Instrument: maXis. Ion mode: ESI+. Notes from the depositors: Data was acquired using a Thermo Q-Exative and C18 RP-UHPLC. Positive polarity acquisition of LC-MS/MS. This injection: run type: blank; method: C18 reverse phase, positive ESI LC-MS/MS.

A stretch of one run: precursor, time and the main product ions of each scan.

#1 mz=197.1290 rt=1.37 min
>40%: 120.953; 138.960; 156.971; 174.978. 10-40%: 111.046; 131.973; 132.001; 134.940; 136.929; 138.989; 157.962; 168.928; 169.135; 176.981.

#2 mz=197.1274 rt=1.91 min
>40%: 156.972; 174.981. 10-40%: 106.992; 115.970; 116.977; 120.952; 138.955; 140.960; 154.947; 158.970; 175.976; 176.981; 177.982; 192.985.

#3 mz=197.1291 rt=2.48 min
>40%: 120.953; 138.964; 156.970; 174.981. 10-40%: 88.980; 106.991; 108.053; 140.961; 152.950; 158.972; 176.981; 179.970; 192.981; 194.987.

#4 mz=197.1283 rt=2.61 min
>40%: 138.962; 174.979. 10-40%: 97.998; 104.059; 120.954; 122.947; 139.954; 140.960; 155.068; 156.968; 158.972; 172.970; 176.982; 189.076.

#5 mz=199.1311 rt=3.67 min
>40%: 156.964; 174.973; 176.981. 10-40%: 96.049; 96.945; 107.050; 138.952; 140.958; 158.966; 165.074; 170.965; 172.967; 175.974; 181.984.

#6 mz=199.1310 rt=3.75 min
>40%: 174.974. 10-40%: 78.987; 116.934; 125.002; 125.064; 132.986; 138.952; 156.962; 158.971; 176.981; 188.988; 192.981; 194.951; 194.989.

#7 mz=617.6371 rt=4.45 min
>40%: 120.080; 129.104; 190.975; 287.947; 393.969; 475.993; 477.982; 540.005. 10-40%: 101.112; 273.920; 331.956; 457.979; 502.807; 558.011.

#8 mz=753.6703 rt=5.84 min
>40%: 129.102; 201.123; 231.081; 244.095; 456.154; 474.162. 10-40%: 86.096; 159.101; 187.150; 203.084; 229.120; 248.107; 275.206; 474.202.

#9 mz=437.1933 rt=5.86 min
>40%: 437.190. 10-40%: 110.074; 112.053; 194.911; 232.942; 256.919; 291.904; 330.941; 337.362; 339.381; 362.868; 367.375; 382.843; 393.204.

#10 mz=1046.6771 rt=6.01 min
>40%: 129.102. 10-40%: 102.057; 141.109; 215.099; 245.121; 260.141; 388.193; 545.267; 572.329; 660.339; 686.690; 941.665; 964.995; 1015.868.

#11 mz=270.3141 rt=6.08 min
>40%: 270.316. 10-40%: 117.999; 118.129; 137.004; 175.147; 186.225; 189.040; 220.027; 220.934; 223.940; 233.892; 238.914; 262.925; 265.915.

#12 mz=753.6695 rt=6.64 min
>40%: 86.098; 129.102; 201.124; 229.120; 231.080; 244.093; 248.106; 286.140; 385.211; 474.163. 10-40%: 84.047; 298.102; 315.129; 456.155.

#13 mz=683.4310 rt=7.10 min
>40%: 683.434. <10%: 168.103; 221.129; 298.881; 311.178; 400.077; 414.824; 439.848; 472.343; 525.261; 535.820; 542.411; 625.257; 666.596.

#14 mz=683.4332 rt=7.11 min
>40%: 683.433. <10%: 85.085; 159.092; 301.146; 301.902; 327.202; 376.892; 453.287; 470.823; 528.295; 572.738; 599.705; 634.302; 644.693.

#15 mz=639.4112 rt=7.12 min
>40%: 639.408. <10%: 127.051; 199.097; 253.926; 292.176; 323.956; 421.336; 429.810; 469.892; 480.296; 495.471; 503.155; 550.577; 593.155.

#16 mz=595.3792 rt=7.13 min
>40%: 595.380. <10%: 82.074; 127.041; 129.099; 162.995; 187.143; 238.159; 255.058; 317.211; 376.246; 385.219; 451.338; 509.270; 535.172.

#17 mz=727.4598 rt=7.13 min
>40%: 727.456. 10-40%: 237.115; 381.805; 585.424. <10%: 133.088; 345.239; 440.849; 466.794; 467.301; 499.794; 518.490; 562.823; 683.288; 688.828.

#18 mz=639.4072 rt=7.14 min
>40%: 639.407. <10%: 129.096; 155.066; 170.096; 301.132; 352.660; 357.239; 360.872; 371.385; 392.999; 419.892; 440.253; 490.831; 521.800.

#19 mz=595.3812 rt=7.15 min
>40%: 595.383. <10%: 142.059; 171.063; 187.091; 199.073; 199.095; 199.960; 289.917; 301.145; 399.290; 442.809; 444.689; 494.953; 507.750.

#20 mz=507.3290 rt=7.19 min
>40%: 507.327. 10-40%: 127.041. <10%: 141.051; 150.830; 171.067; 179.981; 243.924; 330.880; 367.293; 371.247; 421.221; 459.201; 470.392; 491.236.

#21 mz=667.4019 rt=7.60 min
>40%: 667.401. 10-40%: 497.809. <10%: 165.070; 240.925; 322.879; 365.144; 402.905; 429.338; 435.800; 493.101; 526.847; 556.783; 611.774; 634.299.

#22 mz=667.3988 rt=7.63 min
>40%: 667.403. 10-40%: 185.116; 357.210; 372.834; 391.936; 401.267; 404.831; 459.870; 503.985; 507.754; 518.797; 528.793; 663.458; 664.467.

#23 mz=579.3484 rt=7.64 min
>40%: 579.350. 10-40%: 114.038; 124.998; 143.118; 155.041; 220.937; 228.136; 230.955; 254.148; 255.064; 284.151; 301.143; 354.839; 413.832.

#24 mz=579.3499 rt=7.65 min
>40%: 579.347. 10-40%: 493.247. <10%: 90.975; 129.107; 129.125; 155.038; 159.084; 195.115; 282.180; 300.932; 382.349; 387.247; 400.877; 480.008.

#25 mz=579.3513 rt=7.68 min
>40%: 579.349. 10-40%: 129.104; 260.966; 284.107; 301.065; 301.137; 302.151; 303.182; 307.235; 330.146; 332.382; 381.417; 576.415; 577.434.

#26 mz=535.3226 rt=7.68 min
>40%: 535.322. 10-40%: 183.061; 532.386. <10%: 185.038; 189.163; 211.999; 266.029; 289.095; 295.115; 303.183; 369.010; 409.182; 421.417; 449.224.

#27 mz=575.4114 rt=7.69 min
>40%: 575.415. 10-40%: 267.167; 303.188. <10%: 103.056; 118.971; 149.045; 187.113; 200.937; 247.219; 285.177; 335.718; 472.831; 561.357; 567.417.

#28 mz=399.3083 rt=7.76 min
>40%: 399.309. 10-40%: 131.002; 176.948; 202.951; 231.926; 245.183; 297.175; 329.218. <10%: 100.021; 232.941; 268.951; 285.892; 296.298; 316.860.

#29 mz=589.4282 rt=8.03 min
>40%: 589.429. 10-40%: 309.210. <10%: 229.020; 241.200; 261.136; 266.918; 301.141; 307.231; 311.266; 322.879; 325.238; 331.267; 408.837; 453.977.

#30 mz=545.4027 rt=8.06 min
>40%: 545.400. 10-40%: 394.838. <10%: 225.920; 258.272; 271.062; 275.050; 327.228; 343.216; 346.009; 384.845; 413.263; 451.815; 467.057; 473.294.
